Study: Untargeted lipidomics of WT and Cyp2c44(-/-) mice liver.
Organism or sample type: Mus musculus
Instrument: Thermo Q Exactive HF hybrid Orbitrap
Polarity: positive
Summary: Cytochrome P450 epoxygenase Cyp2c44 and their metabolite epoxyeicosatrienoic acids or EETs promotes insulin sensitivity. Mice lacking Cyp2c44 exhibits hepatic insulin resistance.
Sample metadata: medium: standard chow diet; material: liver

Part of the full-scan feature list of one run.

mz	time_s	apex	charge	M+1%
320.2070	409	9.7e5	-	-
468.3447	410	6.7e6	1	26
486.4514	410	5.2e6	1	33
426.3575	410	3.8e6	-	-
391.3207	410	1.5e6	-	-
262.1650	410	1.1e6	-	-
398.3991	411	5.6e6	1	29
818.5553	411	4.2e6	1	45
424.4146	411	2.5e6	-	-
508.4835	411	1.9e6	1	34
828.5040	411	1.1e6	1	47
409.3312	412	2.6e6	-	-
538.4822	412	1.2e6	-	-
708.5187	413	5.0e6	1	41
494.3968	413	1.8e6	1	33
417.3700	413	1.4e6	-	-
260.1495	413	1.0e6	-	-
322.1863	413	9.8e5	-	-
423.3833	414	2.9e6	1	29
810.4914	414	2.4e6	1	53
730.4991	414	1.7e6	-	-
396.3470	414	1.4e6	-	-
870.5513	415	9.2e6	1	48
828.5416	415	6.8e6	1	46
860.5430	415	5.6e6	-	-
892.5335	415	3.9e6	-	-
408.3942	415	1.6e6	1	24
578.4192	415	1.5e6	-	-
451.3030	415	1.3e6	-	-
724.5127	415	1.2e6	-	-
463.3028	415	1.1e6	-	-
472.3632	416	2.2e6	-	-
350.3041	416	1.6e6	-	-
508.4356	416	1.5e6	-	-
446.3477	416	9.8e5	-	-
463.4144	417	3.5e6	1	32
328.3212	417	2.7e6	-	-
776.5096	417	2.6e6	-	-
587.3503	417	1.0e6	-	-
465.4300	417	5.1e6	1	34
